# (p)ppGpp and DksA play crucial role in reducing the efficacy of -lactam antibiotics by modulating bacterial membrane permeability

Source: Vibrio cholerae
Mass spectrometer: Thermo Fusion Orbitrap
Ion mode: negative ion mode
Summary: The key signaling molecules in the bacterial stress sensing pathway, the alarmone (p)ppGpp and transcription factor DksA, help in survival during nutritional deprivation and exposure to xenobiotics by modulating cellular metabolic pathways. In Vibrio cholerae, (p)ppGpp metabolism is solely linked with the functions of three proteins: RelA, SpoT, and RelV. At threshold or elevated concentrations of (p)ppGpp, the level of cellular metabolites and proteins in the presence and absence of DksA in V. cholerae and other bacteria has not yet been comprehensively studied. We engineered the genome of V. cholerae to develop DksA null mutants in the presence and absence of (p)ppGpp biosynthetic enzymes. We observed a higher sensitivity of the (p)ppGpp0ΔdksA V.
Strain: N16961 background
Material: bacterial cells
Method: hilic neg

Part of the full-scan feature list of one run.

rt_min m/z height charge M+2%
0.05 132.8677 2.2e5 - -
0.05 134.8647 1.2e5 - -
0.05 134.8659 7.4e4 - -
0.14 162.8390 2.0e5 1 32
0.17 160.8419 2.1e5 - -
0.82 116.9284 2.5e5 - -
0.85 666.0600 4.0e5 1 -
0.88 421.2267 4.7e5 1 4
0.88 321.2108 1.9e5 1 -
0.88 489.2776 9.3e4 - -
0.88 661.4392 8.0e4 1 -
0.91 265.1481 8.7e6 1 4
0.91 339.2000 7.4e6 1 4
0.91 325.1844 7.3e6 1 5
0.91 293.1794 5.1e6 1 4
0.91 485.2827 3.0e6 1 5
0.91 473.2827 1.6e6 1 4
0.91 659.4659 1.1e6 1 -
0.91 309.1744 9.7e5 1 -
0.91 685.4815 5.6e5 1 -
0.91 337.2057 5.3e5 1 -
0.91 657.4502 4.4e5 1 -
0.91 353.2004 4.2e5 1 5
0.91 381.2317 2.5e5 1 -
0.91 353.2155 1.6e5 1 -
0.91 425.2580 1.2e5 - -
0.91 631.4348 1.1e5 1 -
0.91 423.1615 8.9e4 - -
0.94 311.1688 4.1e6 1 4
0.94 297.1531 1.1e6 1 4
0.94 397.2266 1.6e5 1 -
0.94 441.2528 6.5e4 - -
0.97 719.4868 1.5e7 1 10
0.97 745.5026 6.7e6 1 13
0.97 717.4719 5.1e6 1 -
0.97 693.4718 8.7e5 1 8
0.97 773.5340 2.8e5 1 11
0.97 759.5184 1.8e5 1 -
0.97 275.1689 8.5e4 - -
0.97 817.4648 6.8e4 - -
0.97 733.5032 6.4e4 - -
0.97 743.4877 6.0e4 - -
1.00 691.4559 1.5e6 1 -
1.00 351.2905 5.7e5 - -
1.00 711.4482 1.8e5 - -
1.00 665.4404 1.6e5 - -
1.00 689.4403 1.1e5 1 -
1.00 616.4697 7.7e4 - -
1.03 283.2643 3.8e7 1 2
1.03 134.8945 5.7e5 - -
1.03 311.2957 5.0e5 1 -
1.03 323.2593 2.8e5 - -
1.03 381.2416 2.2e5 - -
1.03 136.8915 1.6e5 - -
1.03 339.3268 1.2e5 - -
1.03 588.4384 1.2e5 - -
1.03 735.4823 9.3e4 - -
1.03 135.8946 6.6e4 - -
1.03 337.2749 6.1e4 - -
1.05 255.2329 7.8e7 1 1
1.05 281.2488 3.0e7 1 -
1.05 613.5417 3.7e6 1 -
1.05 269.2487 2.0e6 1 -
1.05 112.9854 1.1e6 - -
1.05 443.2474 1.0e6 1 -
1.05 639.5570 8.1e5 1 -
1.05 295.2643 7.2e5 1 -
1.05 353.2100 5.2e5 1 -
1.05 126.9048 5.0e5 - -
1.05 267.2330 4.8e5 - -
1.05 251.2020 3.9e5 - -
1.05 279.2333 2.8e5 - -
1.05 253.1672 2.1e5 - -
1.05 643.4346 2.0e5 1 -
1.05 301.2385 1.9e5 - -
1.05 379.2257 1.8e5 - -
1.05 68.9955 1.7e5 - -
1.05 299.2228 1.4e5 - -
1.05 488.2378 1.4e5 - -
1.05 253.2677 1.2e5 - -
1.05 671.4661 1.0e5 1 -
1.05 291.1965 1.0e5 - -
1.05 645.4510 9.9e4 1 -
1.05 655.4219 7.5e4 - -
1.05 296.2231 7.5e4 - -
1.09 253.2176 9.7e7 1 -
1.09 389.2910 9.1e7 1 3
1.09 417.3222 4.5e7 1 3
1.09 227.2017 3.5e7 1 1
1.09 434.2660 1.9e7 1 3
1.09 374.2451 1.9e7 1 3
1.09 393.2777 1.1e7 1 32
1.09 365.2466 1.0e7 1 32
1.09 583.4943 6.4e6 1 -
1.09 585.5101 5.5e6 1 -
1.09 410.2216 4.6e6 1 28
1.09 611.5256 4.4e6 1 -
1.09 403.3065 4.0e6 1 2
1.09 557.4786 3.6e6 1 -
1.09 372.2757 3.2e6 1 -
